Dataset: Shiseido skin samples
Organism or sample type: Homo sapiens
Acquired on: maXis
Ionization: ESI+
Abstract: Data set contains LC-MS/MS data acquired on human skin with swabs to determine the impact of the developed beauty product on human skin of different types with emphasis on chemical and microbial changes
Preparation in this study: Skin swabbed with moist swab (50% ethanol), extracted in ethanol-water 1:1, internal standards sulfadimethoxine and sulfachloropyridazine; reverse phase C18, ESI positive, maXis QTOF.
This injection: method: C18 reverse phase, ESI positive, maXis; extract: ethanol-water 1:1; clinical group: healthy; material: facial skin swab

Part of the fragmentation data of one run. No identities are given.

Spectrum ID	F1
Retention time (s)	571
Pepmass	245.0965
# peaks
(90.973 | 35.0),
(124.088 | 100.0),
(162.046 | 45.4),
(163.092 | 41.8),
(187.034 | 28.4),
(204.112 | 44.3),
(226.978 | 33.5)

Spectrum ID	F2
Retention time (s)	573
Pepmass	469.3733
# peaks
(140.972 | 46.4),
(252.851 | 33.3),
(284.815 | 100.0),
(287.173 | 65.2),
(290.959 | 46.4),
(301.950 | 42.0),
(302.819 | 49.3),
(313.299 | 52.2),
(335.218 | 63.1)

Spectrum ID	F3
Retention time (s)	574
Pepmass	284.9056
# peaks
(80.948 | 100.0),
(169.121 | 65.6),
(173.087 | 60.4),
(177.107 | 34.4),
(216.924 | 40.3),
(221.867 | 31.2),
(238.881 | 27.3),
(239.134 | 37.0),
(240.909 | 37.7),
(245.866 | 44.2),
(261.885 | 90.3),
(267.178 | 33.1),
(270.917 | 31.8),
(283.136 | 55.2),
(283.249 | 27.3)

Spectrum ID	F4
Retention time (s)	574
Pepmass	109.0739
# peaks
(81.364 | 5.1),
(109.077 | 100.0)

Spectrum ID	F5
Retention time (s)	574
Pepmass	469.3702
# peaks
(185.029 | 8.8),
(204.987 | 8.3),
(285.806 | 10.8),
(332.238 | 10.6),
(352.927 | 8.0),
(380.177 | 9.7),
(382.969 | 6.4),
(406.807 | 7.2),
(469.376 | 100.0)

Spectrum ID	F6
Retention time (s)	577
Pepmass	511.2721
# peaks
(123.114 | 11.0),
(142.937 | 100.0),
(142.969 | 12.7),
(144.937 | 17.7),
(160.950 | 17.7),
(175.965 | 14.3),
(206.893 | 7.0),
(208.886 | 7.3),
(306.824 | 16.1),
(307.954 | 10.2),
(351.004 | 12.4),
(378.799 | 9.0),
(396.988 | 12.3),
(469.377 | 17.1),
(474.976 | 12.0),
(483.789 | 10.2),
(493.469 | 8.1),
(508.996 | 10.2)

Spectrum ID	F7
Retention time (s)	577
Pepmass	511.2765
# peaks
(142.938 | 100.0),
(142.969 | 6.2),
(160.947 | 4.4),
(175.957 | 6.2),
(175.988 | 4.7),
(226.950 | 4.6),
(266.868 | 5.5),
(316.178 | 8.2),
(344.846 | 4.5),
(354.123 | 5.0),
(376.969 | 5.8),
(405.986 | 5.9),
(420.779 | 11.3),
(469.370 | 7.1),
(470.376 | 6.5),
(490.084 | 4.7),
(509.247 | 4.6),
(511.277 | 13.6)

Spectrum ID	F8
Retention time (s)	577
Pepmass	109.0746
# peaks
(108.079 | 15.6),
(109.076 | 100.0)

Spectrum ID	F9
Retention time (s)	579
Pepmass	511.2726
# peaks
(138.905 | 20.5),
(142.937 | 100.0),
(206.988 | 15.5),
(208.916 | 22.8),
(254.240 | 25.7),
(269.017 | 19.3),
(271.275 | 22.2),
(274.863 | 17.2),
(283.285 | 24.0),
(290.964 | 17.0),
(342.872 | 15.5),
(362.800 | 16.4),
(452.981 | 14.3),
(454.259 | 21.1),
(462.804 | 19.6),
(465.829 | 21.1),
(470.377 | 23.7),
(511.270 | 19.6)

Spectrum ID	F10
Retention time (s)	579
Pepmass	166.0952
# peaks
(98.917 | 25.6),
(121.946 | 28.0),
(124.085 | 100.0),
(149.117 | 32.7)

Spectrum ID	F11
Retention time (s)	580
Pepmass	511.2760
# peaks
(80.946 | 13.1),
(129.030 | 13.1),
(135.113 | 12.2),
(142.939 | 100.0),
(144.936 | 23.7),
(158.964 | 16.9),
(160.940 | 9.7),
(174.939 | 12.9),
(175.034 | 14.0),
(243.248 | 9.7),
(262.893 | 11.1),
(271.939 | 11.6),
(299.307 | 10.1),
(310.304 | 13.6),
(329.135 | 9.5),
(465.782 | 11.1),
(509.501 | 10.3),
(511.281 | 31.5)

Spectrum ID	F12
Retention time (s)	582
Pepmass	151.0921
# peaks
(151.086 | 100.0),
(151.120 | 73.7)

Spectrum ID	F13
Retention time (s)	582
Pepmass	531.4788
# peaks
(139.082 | 4.7),
(142.936 | 6.6),
(191.896 | 3.0),
(226.952 | 15.8),
(227.947 | 2.6),
(240.871 | 2.8),
(250.856 | 4.3),
(306.001 | 2.8),
(331.128 | 4.7),
(362.939 | 4.4),
(386.973 | 3.7),
(413.289 | 2.6),
(462.762 | 2.6),
(493.368 | 4.5),
(511.283 | 6.8),
(514.974 | 4.5),
(529.288 | 3.1),
(531.483 | 100.0)

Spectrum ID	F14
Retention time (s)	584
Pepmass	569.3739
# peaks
(88.997 | 9.8),
(162.046 | 8.7),
(164.915 | 17.4),
(214.961 | 18.4),
(270.179 | 8.9),
(298.026 | 9.2),
(300.989 | 9.2),
(307.115 | 9.2),
(331.014 | 10.9),
(380.706 | 8.5),
(400.929 | 9.2),
(435.186 | 9.6),
(457.243 | 9.5),
(458.275 | 15.0),
(523.865 | 9.4),
(524.273 | 8.6),
(567.095 | 8.5),
(569.378 | 100.0)

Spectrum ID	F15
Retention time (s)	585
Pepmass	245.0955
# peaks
(107.968 | 20.2),
(125.977 | 25.5),
(159.005 | 22.6),
(175.952 | 18.5),
(209.884 | 5.3),
(245.098 | 100.0)

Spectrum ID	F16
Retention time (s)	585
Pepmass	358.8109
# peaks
(133.989 | 50.9),
(190.970 | 80.3),
(208.922 | 21.4),
(216.929 | 58.0),
(240.110 | 72.3),
(312.875 | 41.1),
(357.179 | 100.0)

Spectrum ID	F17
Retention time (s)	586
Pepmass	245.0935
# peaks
(107.971 | 42.1),
(108.951 | 43.7),
(124.088 | 100.0),
(133.974 | 33.9),
(227.093 | 11.5)

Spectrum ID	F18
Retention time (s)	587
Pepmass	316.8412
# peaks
(107.967 | 25.7),
(128.102 | 28.1),
(158.962 | 28.9),
(163.049 | 4.4),
(190.912 | 8.4),
(200.863 | 32.9),
(241.131 | 25.7),
(247.135 | 36.5),
(250.104 | 20.9),
(270.942 | 26.9),
(315.177 | 100.0)

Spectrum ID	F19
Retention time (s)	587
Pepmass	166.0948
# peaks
(125.070 | 14.2),
(149.092 | 20.4),
(166.095 | 100.0)

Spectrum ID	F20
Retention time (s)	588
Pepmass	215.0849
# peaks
(90.977 | 60.4),
(155.056 | 51.2),
(174.074 | 45.7),
(215.083 | 100.0)

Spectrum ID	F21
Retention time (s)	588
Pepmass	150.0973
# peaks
(82.947 | 46.3),
(120.067 | 29.2),
(133.077 | 24.2),
(150.100 | 100.0)

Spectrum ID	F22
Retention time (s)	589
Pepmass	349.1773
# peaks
(180.991 | 61.6),
(184.893 | 79.5),
(225.815 | 17.1),
(252.826 | 29.1),
(293.208 | 82.9),
(300.802 | 88.1),
(330.974 | 42.7),
(347.178 | 100.0),
(347.199 | 59.8),
(347.264 | 35.9)

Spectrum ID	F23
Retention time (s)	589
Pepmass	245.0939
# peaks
(175.954 | 18.9),
(191.121 | 15.7),
(227.175 | 13.4),
(245.097 | 100.0)

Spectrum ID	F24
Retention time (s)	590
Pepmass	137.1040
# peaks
(111.089 | 16.5),
(137.107 | 100.0)

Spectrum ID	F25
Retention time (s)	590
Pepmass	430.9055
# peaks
(133.087 | 12.2),
(158.960 | 39.1),
(186.113 | 2.8),
(204.025 | 10.9),
(219.124 | 15.4),
(226.950 | 100.0),
(227.949 | 7.1),
(277.148 | 7.5),
(294.240 | 9.0),
(299.341 | 8.6),
(317.080 | 7.8),
(349.016 | 7.8),
(363.188 | 10.0),
(429.250 | 8.7),
(429.323 | 4.9)

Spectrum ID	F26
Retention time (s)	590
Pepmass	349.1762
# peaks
(162.902 | 43.4),
(164.903 | 56.0),
(182.965 | 50.4),
(223.875 | 39.9),
(347.220 | 46.2),
(347.291 | 100.0)

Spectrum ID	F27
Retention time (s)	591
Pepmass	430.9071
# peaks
(90.975 | 21.5),
(158.964 | 33.7),
(190.047 | 13.9),
(218.918 | 8.0),
(226.948 | 100.0),
(238.975 | 18.5),
(262.943 | 14.1),
(264.887 | 10.5),
(265.139 | 14.6),
(294.101 | 14.2),
(294.940 | 46.8),
(304.980 | 13.2),
(362.925 | 7.1),
(362.959 | 18.0),
(429.241 | 16.3),
(429.288 | 4.4)

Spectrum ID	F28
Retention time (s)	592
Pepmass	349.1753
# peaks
(82.943 | 96.9),
(213.096 | 70.1),
(237.064 | 73.2),
(279.976 | 65.0),
(303.011 | 100.0),
(347.175 | 69.1)

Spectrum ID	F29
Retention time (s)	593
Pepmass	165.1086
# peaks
(124.090 | 19.5),
(139.081 | 15.4),
(148.080 | 14.1),
(165.111 | 100.0)

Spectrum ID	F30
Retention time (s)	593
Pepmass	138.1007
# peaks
(98.078 | 14.4),
(98.956 | 14.2),
(138.103 | 100.0)
